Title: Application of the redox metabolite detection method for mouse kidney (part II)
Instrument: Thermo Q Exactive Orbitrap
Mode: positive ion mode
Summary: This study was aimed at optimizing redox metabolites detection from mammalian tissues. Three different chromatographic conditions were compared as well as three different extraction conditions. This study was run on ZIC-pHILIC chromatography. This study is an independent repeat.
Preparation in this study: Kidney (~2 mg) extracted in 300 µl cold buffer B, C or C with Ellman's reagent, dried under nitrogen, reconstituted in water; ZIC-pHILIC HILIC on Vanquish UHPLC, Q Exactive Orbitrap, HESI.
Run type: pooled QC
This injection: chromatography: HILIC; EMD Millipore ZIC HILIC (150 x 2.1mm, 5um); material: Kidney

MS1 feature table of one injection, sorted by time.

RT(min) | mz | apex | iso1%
8.72 | 102.055 | 2.4e5 | -
8.72 | 187.069 | 1.8e5 | -
8.72 | 320.145 | 1.6e5 | -
8.72 | 129.139 | 1.3e5 | -
8.72 | 158.996 | 1.2e5 | -
8.72 | 463.146 | 1.1e5 | -
8.72 | 145.049 | 9.8e4 | -
8.72 | 939.924 | 9.2e4 | -
8.72 | 939.780 | 7.6e4 | -
8.72 | 211.019 | 7.0e4 | -
8.72 | 233.042 | 5.9e4 | -
8.72 | 165.001 | 5.5e4 | -
8.75 | 354.202 | 1.7e5 | -
8.75 | 154.059 | 1.4e5 | -
8.75 | 385.004 | 1.1e5 | -
8.75 | 203.223 | 9.2e4 | -
8.75 | 212.112 | 7.4e4 | -
8.75 | 164.091 | 5.9e4 | -
8.75 | 403.014 | 5.7e4 | -
8.75 | 339.131 | 5.5e4 | -
8.75 | 342.127 | 5.2e4 | -
8.75 | 257.153 | 5.1e4 | -
8.77 | 157.074 | 3.3e5 | -
8.77 | 180.086 | 3.1e5 | -
8.77 | 377.050 | 3.0e5 | -
8.77 | 302.070 | 2.8e5 | -
8.77 | 688.114 | 2.5e5 | -
8.77 | 388.173 | 2.4e5 | -
8.77 | 125.076 | 2.3e5 | -
8.77 | 371.042 | 2.1e5 | -
8.77 | 306.030 | 1.6e5 | -
8.77 | 610.184 | 1.3e5 | -
8.77 | 290.134 | 1.3e5 | -
8.77 | 338.182 | 1.3e5 | -
8.77 | 150.112 | 1.1e5 | -
8.77 | 323.000 | 1.1e5 | -
8.77 | 171.100 | 9.8e4 | -
8.77 | 710.094 | 9.2e4 | -
8.77 | 200.184 | 8.1e4 | -
8.77 | 184.181 | 7.4e4 | -
8.77 | 304.299 | 7.2e4 | -
8.77 | 128.070 | 5.9e4 | -
8.80 | 268.051 | 3.2e5 | -
8.80 | 333.569 | 3.1e5 | -
8.80 | 194.084 | 3.1e5 | -
8.80 | 253.022 | 2.5e5 | -
8.80 | 391.101 | 2.0e5 | -
8.80 | 822.309 | 1.9e5 | 89
8.80 | 118.079 | 1.8e5 | -
8.80 | 255.018 | 1.4e5 | -
8.80 | 332.163 | 1.3e5 | -
8.80 | 106.086 | 1.1e5 | -
8.80 | 822.935 | 1.0e5 | -
8.80 | 154.134 | 6.8e4 | -
8.80 | 84.044 | 5.7e4 | -
8.82 | 374.063 | 8.6e4 | -
8.85 | 221.003 | 3.9e5 | -
8.85 | 478.105 | 3.3e5 | -
8.87 | 427.088 | 4.2e5 | -
8.87 | 822.558 | 3.3e5 | -
8.87 | 86.060 | 2.8e5 | -
8.90 | 344.146 | 4.2e5 | -
8.90 | 405.106 | 3.0e5 | -
8.97 | 523.199 | 3.7e5 | -
8.97 | 91.769 | 3.1e5 | -
8.97 | 350.181 | 3.1e5 | -
8.97 | 105.110 | 2.8e5 | -
8.99 | 88.076 | 4.3e5 | -
8.99 | 337.090 | 4.0e5 | -
8.99 | 71.072 | 3.9e5 | -
8.99 | 445.163 | 3.6e5 | -
9.02 | 127.020 | 4.3e5 | -
9.02 | 288.125 | 4.3e5 | -
9.02 | 111.092 | 4.1e5 | -
9.02 | 115.050 | 3.8e5 | -
9.02 | 258.677 | 3.8e5 | -
9.02 | 530.121 | 3.3e5 | -
9.04 | 517.218 | 3.1e5 | -
9.07 | 97.028 | 3.2e5 | -
9.09 | 186.106 | 4.0e5 | -
9.09 | 95.013 | 3.2e5 | -
9.11 | 273.018 | 3.8e5 | -
9.11 | 620.081 | 3.7e5 | -
9.11 | 378.084 | 3.3e5 | -
9.14 | 210.061 | 2.6e5 | -
9.16 | 199.021 | 4.1e5 | -
9.16 | 775.072 | 3.5e5 | -
9.21 | 126.018 | 3.7e5 | -
9.21 | 124.087 | 2.3e5 | -
9.21 | 217.129 | 1.2e5 | -
9.24 | 822.433 | 1.8e5 | -
9.24 | 520.084 | 1.5e5 | -
9.24 | 734.568 | 1.3e5 | -
9.24 | 73.901 | 9.8e4 | -
9.26 | 914.145 | 2.3e5 | -
9.26 | 147.124 | 1.8e5 | -
9.26 | 413.998 | 1.7e5 | -
9.26 | 188.176 | 1.6e5 | -
9.26 | 420.015 | 1.5e5 | -
9.26 | 360.362 | 1.4e5 | -
